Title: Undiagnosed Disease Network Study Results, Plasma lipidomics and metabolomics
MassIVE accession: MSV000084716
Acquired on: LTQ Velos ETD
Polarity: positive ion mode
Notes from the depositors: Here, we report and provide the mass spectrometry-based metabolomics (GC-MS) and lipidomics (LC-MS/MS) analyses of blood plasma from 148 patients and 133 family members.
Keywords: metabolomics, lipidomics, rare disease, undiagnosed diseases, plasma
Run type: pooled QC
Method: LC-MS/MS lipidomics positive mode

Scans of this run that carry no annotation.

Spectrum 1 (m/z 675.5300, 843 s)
• 184.031 [100]
• 185.023 [35]
• 186.045 [16]
• 657.528 [16]

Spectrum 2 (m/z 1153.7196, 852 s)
• 538.973 [31]
• 556.272 [31]
• 758.029 [29]
• 897.665 [63]
• 903.310 [37]
• 943.469 [44]
• 999.822 [32]
• 1013.637 [37]
• 1068.698 [62]
• 1071.609 [56]
• 1072.272 [28]
• 1093.778 [35]
• 1095.726 [32]
• 1109.596 [25]
• 1119.568 [54]
• 1122.641 [37]
• 1123.615 [37]
• 1136.101 [100]

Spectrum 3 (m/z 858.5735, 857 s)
• 518.463 [7]
• 575.596 [12]
• 626.711 [8]
• 712.570 [25]
• 713.490 [100]
• 738.510 [16]
• 741.527 [7]
• 757.912 [13]
• 773.301 [17]
• 777.453 [7]
• 778.676 [27]
• 798.680 [63]
• 799.709 [26]
• 800.712 [31]
• 814.810 [14]
• 822.652 [11]
• 826.176 [8]
• 840.552 [24]

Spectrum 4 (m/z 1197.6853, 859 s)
• 132.987 [5]
• 226.068 [4]
• 336.067 [100]
• 884.605 [47]
• 1179.670 [11]
• 1197.681 [11]

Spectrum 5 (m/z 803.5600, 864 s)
• 184.073 [4]
• 219.174 [100]
• 220.178 [80]
• 221.180 [17]

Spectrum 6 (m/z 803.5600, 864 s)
• 203.133 [8]
• 204.101 [7]
• 219.126 [100]
• 220.134 [78]
• 221.130 [22]
• 730.391 [9]
• 785.247 [5]
• 786.371 [44]

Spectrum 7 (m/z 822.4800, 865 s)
• 386.218 [5]
• 548.368 [10]
• 604.342 [47]
• 762.530 [7]
• 763.499 [16]
• 766.475 [100]

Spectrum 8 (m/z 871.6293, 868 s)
• 219.138 [84]
• 524.653 [11]
• 589.672 [11]
• 608.880 [14]
• 671.296 [19]
• 726.572 [12]
• 728.586 [12]
• 785.894 [27]
• 786.585 [100]
• 789.240 [13]
• 790.286 [14]
• 796.735 [17]
• 810.732 [12]
• 811.429 [21]
• 812.816 [21]
• 813.635 [34]
• 835.990 [13]
• 853.673 [19]

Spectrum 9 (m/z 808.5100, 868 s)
• 152.007 [21]
• 219.175 [12]
• 220.178 [6]
• 241.157 [12]
• 242.160 [6]
• 370.174 [53]
• 371.177 [35]
• 372.179 [4]
• 588.341 [18]
• 589.344 [43]
• 590.347 [8]
• 808.515 [100]

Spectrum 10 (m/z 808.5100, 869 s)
• 241.161 [9]
• 242.175 [5]
• 370.205 [48]
• 371.178 [35]
• 372.180 [5]
• 588.438 [43]
• 589.407 [100]
• 590.369 [22]

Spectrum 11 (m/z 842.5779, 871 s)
• 485.330 [17]
• 488.301 [9]
• 515.049 [4]
• 538.414 [9]
• 668.527 [7]
• 670.895 [3]
• 722.669 [11]
• 739.921 [3]
• 757.281 [11]
• 758.379 [9]
• 799.005 [16]
• 824.715 [17]
• 842.567 [100]

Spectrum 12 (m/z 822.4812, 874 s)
• 184.121 [9]
• 386.164 [24]
• 604.382 [100]
• 681.716 [5]
• 737.303 [13]
• 740.247 [4]
• 740.880 [4]
• 762.537 [7]
• 763.508 [17]
• 764.604 [8]
• 765.496 [4]
• 766.619 [45]
• 794.668 [5]
• 804.684 [18]
• 805.447 [4]

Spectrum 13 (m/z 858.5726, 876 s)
• 598.509 [25]
• 684.310 [28]
• 699.499 [29]
• 719.525 [32]
• 740.057 [28]
• 773.070 [79]
• 773.985 [75]
• 776.450 [52]
• 777.456 [30]
• 796.449 [30]
• 798.572 [70]
• 799.571 [100]
• 800.518 [84]
• 801.379 [34]
• 813.993 [34]
• 814.991 [38]
• 840.623 [85]
• 841.465 [31]

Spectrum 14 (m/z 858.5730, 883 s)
• 184.141 [13]
• 516.341 [18]
• 627.660 [16]
• 684.483 [14]
• 715.553 [18]
• 718.504 [15]
• 740.457 [17]
• 755.397 [24]
• 773.539 [63]
• 774.155 [18]
• 776.577 [80]
• 798.491 [13]
• 799.667 [65]
• 800.622 [100]
• 814.331 [18]
• 826.624 [49]
• 840.628 [50]
• 841.524 [16]

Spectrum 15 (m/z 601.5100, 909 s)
• 269.280 [5]
• 270.239 [7]
• 313.281 [55]
• 314.291 [100]
• 315.282 [58]

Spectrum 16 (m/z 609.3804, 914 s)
• 419.209 [46]
• 421.370 [22]
• 465.529 [15]
• 471.391 [34]
• 475.412 [89]
• 493.036 [15]
• 518.739 [12]
• 525.113 [11]
• 527.154 [45]
• 547.252 [22]
• 549.371 [36]
• 550.607 [30]
• 551.399 [42]
• 553.318 [49]
• 573.884 [23]
• 590.384 [24]
• 591.505 [100]
• 592.505 [71]

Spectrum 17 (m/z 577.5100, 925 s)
• 133.097 [13]
• 149.062 [19]
• 163.099 [19]
• 164.174 [11]
• 165.182 [12]
• 175.179 [21]
• 239.197 [51]
• 240.194 [39]
• 245.189 [19]
• 246.157 [19]
• 263.197 [65]
• 264.186 [74]
• 265.260 [15]
• 319.230 [63]
• 320.223 [100]
• 321.215 [14]
• 502.464 [42]
• 520.405 [16]

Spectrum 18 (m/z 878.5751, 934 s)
• 286.946 [100]
• 617.645 [9]
• 618.587 [34]
• 623.439 [8]
• 717.537 [7]
• 778.569 [5]
• 793.661 [19]
• 796.722 [6]
• 815.697 [5]
• 818.528 [8]
• 819.657 [22]
• 820.596 [7]
• 842.699 [5]
• 843.390 [4]
• 860.664 [10]

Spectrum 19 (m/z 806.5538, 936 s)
• 184.034 [16]
• 222.149 [13]
• 341.067 [7]
• 477.391 [13]
• 537.317 [61]
• 606.416 [23]
• 620.703 [14]
• 621.449 [94]
• 648.571 [20]
• 649.467 [38]
• 650.463 [100]
• 661.469 [15]
• 666.402 [9]
• 721.493 [8]
• 747.533 [8]
• 748.519 [7]
• 760.577 [18]
• 788.541 [9]

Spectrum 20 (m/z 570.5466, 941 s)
• 123.100 [4]
• 135.101 [9]
• 149.070 [6]
• 225.214 [42]
• 254.294 [18]
• 272.315 [100]
• 496.555 [10]

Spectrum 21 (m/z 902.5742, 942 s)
• 286.935 [29]
• 309.097 [18]
• 517.263 [27]
• 540.256 [26]
• 544.480 [19]
• 570.728 [22]
• 612.433 [17]
• 625.553 [18]
• 699.429 [16]
• 722.714 [16]
• 738.941 [28]
• 816.928 [16]
• 820.475 [42]
• 842.602 [100]
• 843.846 [18]
• 844.739 [50]
• 884.575 [68]
• 885.508 [25]

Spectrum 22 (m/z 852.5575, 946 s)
• 282.936 [100]
• 570.508 [37]
• 592.515 [39]
• 610.410 [9]

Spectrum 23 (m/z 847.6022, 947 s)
• 283.068 [27]
• 334.771 [17]
• 570.606 [14]
• 576.845 [13]
• 587.705 [17]
• 742.039 [12]
• 744.538 [11]
• 762.477 [39]
• 765.474 [25]
• 776.763 [12]
• 786.287 [17]
• 787.290 [22]
• 788.425 [100]
• 789.424 [57]
• 805.423 [14]
• 811.565 [17]
• 829.612 [46]
• 830.790 [16]

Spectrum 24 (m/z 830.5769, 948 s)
• 184.123 [38]
• 570.738 [12]
• 645.533 [100]
• 674.503 [14]
• 684.577 [26]
• 685.572 [69]
• 686.857 [8]
• 690.489 [14]
• 730.488 [8]
• 745.125 [17]
• 745.765 [14]
• 748.528 [44]
• 770.659 [20]
• 771.591 [24]
• 772.644 [9]
• 784.750 [27]
• 812.602 [71]
• 813.646 [28]

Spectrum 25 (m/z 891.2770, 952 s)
• 282.963 [28]
• 302.906 [36]
• 545.254 [15]
• 592.148 [6]
• 608.944 [10]
• 609.578 [69]
• 619.226 [11]
• 631.567 [100]
• 634.232 [6]
• 649.460 [20]
• 666.340 [8]
• 728.546 [6]
• 806.289 [8]
• 816.600 [20]
• 817.461 [9]
• 831.379 [8]
• 872.617 [11]
• 873.628 [13]

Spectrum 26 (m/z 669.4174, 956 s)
• 258.192 [6]
• 284.254 [4]
• 311.338 [8]
• 312.314 [5]
• 409.255 [4]
• 413.263 [4]
• 478.544 [4]
• 519.262 [7]
• 531.435 [8]
• 575.242 [4]
• 581.654 [5]
• 587.143 [13]
• 609.121 [6]
• 611.441 [100]
• 639.583 [4]
• 650.264 [5]
• 651.380 [26]
• 652.812 [8]

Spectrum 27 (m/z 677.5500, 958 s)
• 184.073 [100]
• 185.077 [30]
• 186.078 [14]

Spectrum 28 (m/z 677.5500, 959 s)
• 184.003 [100]
• 184.990 [34]
• 186.003 [13]
• 659.529 [12]

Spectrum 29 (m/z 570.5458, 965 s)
• 121.103 [5]
• 123.089 [4]
• 135.176 [9]
• 137.120 [5]
• 149.143 [6]
• 207.214 [5]
• 225.202 [51]
• 254.281 [21]
• 271.274 [6]
• 272.309 [100]
• 328.342 [17]
• 496.525 [13]

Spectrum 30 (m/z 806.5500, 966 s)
• 184.032 [56]
• 184.977 [9]
• 186.062 [5]
• 222.017 [15]
• 341.128 [5]
• 425.120 [5]
• 477.349 [10]
• 478.330 [7]
• 537.302 [69]
• 606.381 [32]
• 620.798 [12]
• 621.407 [100]
• 648.465 [15]
• 649.416 [27]
• 650.439 [61]
• 666.496 [8]
• 748.634 [13]
• 760.558 [14]

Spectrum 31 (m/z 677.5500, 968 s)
• 184.073 [100]
• 185.077 [30]
• 186.078 [12]

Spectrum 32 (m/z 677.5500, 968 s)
• 184.068 [100]
• 185.027 [34]
• 186.016 [15]
• 659.542 [15]

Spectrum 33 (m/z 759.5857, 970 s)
• 184.162 [41]
• 281.046 [28]
• 281.981 [79]
• 504.260 [32]
• 515.393 [26]
• 570.643 [97]
• 571.833 [25]
• 572.580 [65]
• 574.536 [53]
• 618.764 [38]
• 683.593 [31]
• 699.611 [32]
• 700.437 [75]
• 701.463 [54]
• 725.655 [23]
• 735.089 [24]
• 741.637 [60]
• 742.493 [100]

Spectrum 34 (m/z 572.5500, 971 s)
• 123.072 [7]
• 135.055 [10]
• 136.038 [7]
• 137.063 [6]
• 149.086 [7]
• 150.119 [5]
• 225.145 [50]
• 226.164 [39]
• 254.236 [20]
• 255.236 [19]
• 272.260 [90]
• 273.245 [100]
• 274.245 [12]
• 328.278 [11]
• 329.262 [15]
• 497.503 [19]
• 498.503 [5]
• 515.549 [5]

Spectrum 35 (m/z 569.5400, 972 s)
• 121.079 [4]
• 123.108 [5]
• 135.030 [9]
• 137.052 [5]
• 149.068 [6]
• 207.134 [5]
• 225.152 [44]
• 254.227 [23]
• 272.245 [100]
• 328.287 [12]
• 496.471 [13]

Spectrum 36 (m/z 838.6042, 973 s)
• 653.586 [4]
• 698.607 [12]
• 756.633 [10]
• 779.548 [8]
• 780.605 [57]
• 802.532 [100]
• 803.139 [4]
• 803.757 [8]
• 806.558 [9]
• 820.655 [7]
• 821.555 [5]
• 838.605 [23]

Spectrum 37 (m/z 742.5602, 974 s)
• 184.093 [27]
• 570.599 [26]
• 617.507 [4]
• 618.444 [44]
• 619.469 [100]
• 683.502 [13]
• 684.584 [12]
• 697.491 [11]
• 698.775 [12]
• 724.593 [10]

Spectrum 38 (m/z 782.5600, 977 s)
• 183.992 [100]
• 184.991 [22]
• 185.987 [7]
• 697.502 [20]
• 724.495 [12]
• 725.496 [5]

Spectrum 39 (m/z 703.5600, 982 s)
• 184.059 [100]
• 185.040 [26]
• 186.071 [10]
• 684.615 [4]
• 685.564 [11]

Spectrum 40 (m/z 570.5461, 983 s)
• 121.097 [5]
• 123.059 [6]
• 125.145 [5]
• 135.059 [13]
• 149.172 [6]
• 207.149 [5]
• 225.254 [45]
• 255.241 [5]
• 272.256 [100]
• 273.336 [8]
• 328.313 [16]
• 552.353 [6]
• 553.483 [12]

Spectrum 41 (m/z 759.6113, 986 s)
• 184.077 [16]
• 282.104 [18]
• 504.334 [8]
• 523.342 [17]
• 572.512 [11]
• 576.488 [21]
• 577.571 [25]
• 619.904 [13]
• 621.031 [10]
• 664.454 [8]
• 683.646 [10]
• 700.373 [100]
• 701.503 [57]
• 715.573 [12]
• 723.794 [10]
• 724.526 [10]
• 730.691 [7]
• 741.610 [33]

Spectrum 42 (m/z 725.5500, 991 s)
• 541.493 [5]
• 664.864 [16]
• 665.567 [100]
• 666.400 [42]

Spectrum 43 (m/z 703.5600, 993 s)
• 184.036 [100]
• 185.042 [36]
• 186.049 [14]
• 685.657 [17]

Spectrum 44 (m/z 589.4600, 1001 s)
• 319.370 [14]
• 501.366 [4]
• 530.265 [6]
• 531.425 [100]
• 533.251 [7]
• 571.410 [17]

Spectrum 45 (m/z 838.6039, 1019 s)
• 146.982 [61]
• 184.073 [13]
• 197.134 [4]
• 306.743 [4]
• 382.682 [4]
• 547.482 [6]
• 548.475 [30]
• 569.452 [18]
• 570.457 [100]
• 655.528 [6]
• 693.445 [6]
• 694.449 [70]
• 753.523 [56]
• 814.637 [5]

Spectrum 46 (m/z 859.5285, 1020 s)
• 282.964 [100]
• 577.511 [39]
• 599.495 [38]
• 617.492 [4]

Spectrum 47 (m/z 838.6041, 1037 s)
• 579.718 [4]
• 653.618 [5]
• 743.343 [5]
• 778.760 [17]
• 779.757 [5]
• 780.647 [100]
• 806.744 [6]

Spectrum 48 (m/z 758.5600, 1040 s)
• 184.027 [100]
• 185.049 [26]
• 186.060 [12]

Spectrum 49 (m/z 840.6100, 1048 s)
• 184.097 [10]
• 603.609 [10]
• 627.675 [13]
• 697.901 [4]
• 769.593 [4]
• 780.747 [7]
• 781.563 [33]
• 782.643 [100]
• 802.690 [12]
• 803.804 [6]

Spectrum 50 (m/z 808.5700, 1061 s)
• 184.039 [100]
• 185.034 [20]
• 186.049 [5]
• 747.575 [4]
• 748.530 [22]
• 749.518 [5]

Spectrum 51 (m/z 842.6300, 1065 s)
• 518.578 [6]
• 599.962 [4]
• 680.772 [4]
• 771.892 [8]
• 782.601 [5]
• 783.587 [25]
• 784.713 [100]
• 804.650 [64]
• 805.639 [26]

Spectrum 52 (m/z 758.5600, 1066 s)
• 184.021 [100]
• 185.024 [30]
• 186.021 [10]

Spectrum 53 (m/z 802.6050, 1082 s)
• 121.077 [5]
• 146.982 [20]
• 184.073 [100]
• 185.078 [7]
• 215.146 [5]
• 216.990 [4]
• 274.098 [5]
• 410.206 [5]
• 597.488 [6]
• 619.466 [41]
• 620.817 [4]
• 671.289 [5]
• 720.454 [61]
• 743.434 [6]
• 764.095 [5]

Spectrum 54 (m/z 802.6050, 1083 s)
• 720.625 [13]
• 743.468 [26]
• 744.616 [100]

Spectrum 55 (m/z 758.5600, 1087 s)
• 184.009 [100]
• 185.006 [26]
• 186.008 [12]

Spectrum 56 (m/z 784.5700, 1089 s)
• 184.072 [100]
• 185.065 [20]
• 186.102 [5]
• 784.580 [11]

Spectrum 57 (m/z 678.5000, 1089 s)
• 109.101 [5]
• 184.073 [10]
• 209.190 [4]
• 210.193 [5]
• 535.472 [11]
• 536.475 [14]
• 537.478 [100]

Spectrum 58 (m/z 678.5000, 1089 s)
• 535.487 [12]
• 536.520 [15]
• 537.463 [100]

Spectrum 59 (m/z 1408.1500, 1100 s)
• 703.673 [89]
• 704.637 [100]
• 705.593 [18]
• 886.671 [59]
• 887.688 [83]
• 888.694 [18]

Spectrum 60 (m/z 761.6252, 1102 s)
• 283.149 [7]
• 390.322 [10]
• 416.088 [9]
• 489.328 [8]
• 502.442 [18]
• 506.349 [11]
• 523.477 [18]
• 526.495 [15]
• 582.399 [9]
• 620.664 [9]
• 621.645 [16]
• 635.824 [17]
• 678.670 [14]
• 700.818 [15]
• 703.811 [36]
• 718.662 [14]
• 741.016 [15]
• 743.750 [100]

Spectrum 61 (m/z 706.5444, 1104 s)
• 184.101 [100]
• 185.100 [26]
• 186.086 [18]
• 689.819 [5]

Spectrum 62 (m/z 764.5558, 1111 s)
• 184.066 [100]
• 524.401 [11]
• 584.661 [7]
• 623.587 [20]
• 705.630 [4]

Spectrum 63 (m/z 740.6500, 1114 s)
• 184.034 [100]
• 185.016 [27]
• 186.107 [8]
• 599.496 [6]
• 722.669 [14]

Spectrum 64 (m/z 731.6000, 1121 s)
• 184.060 [100]
• 185.048 [35]
• 186.146 [9]
• 682.268 [13]
• 713.697 [19]

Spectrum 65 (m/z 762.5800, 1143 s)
• 184.056 [100]
• 185.076 [53]
• 186.078 [52]
• 187.087 [12]

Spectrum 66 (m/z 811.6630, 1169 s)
• 184.065 [11]
• 753.686 [10]
• 754.702 [100]

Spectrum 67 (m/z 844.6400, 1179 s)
• 184.020 [12]
• 661.563 [4]
• 784.641 [4]
• 785.560 [26]
• 786.551 [100]
• 806.484 [11]

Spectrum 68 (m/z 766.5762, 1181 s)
• 184.008 [100]
• 526.303 [11]
• 625.475 [45]

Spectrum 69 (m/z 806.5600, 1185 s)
• 146.982 [48]
• 184.073 [12]
• 601.519 [27]
• 623.501 [100]
• 747.494 [48]
• 806.568 [25]

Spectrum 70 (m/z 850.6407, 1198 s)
• 183.971 [9]
• 526.277 [6]
• 544.339 [51]
• 570.370 [12]
• 627.671 [15]
• 667.629 [8]
• 765.575 [26]
• 768.653 [13]
• 782.607 [5]
• 790.636 [32]
• 791.534 [97]
• 792.670 [100]
• 818.671 [18]
• 832.673 [6]

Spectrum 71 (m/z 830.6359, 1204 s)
• 184.073 [5]
• 504.391 [5]
• 647.563 [12]
• 770.631 [7]
• 771.560 [100]
• 772.608 [56]

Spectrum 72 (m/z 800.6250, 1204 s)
• 183.997 [10]
• 520.430 [11]
• 742.607 [100]

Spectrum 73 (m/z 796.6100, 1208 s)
• 184.097 [100]
• 185.080 [17]
• 736.578 [14]
• 737.556 [6]

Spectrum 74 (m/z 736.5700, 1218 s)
• 184.073 [100]
• 185.077 [24]
• 186.078 [10]
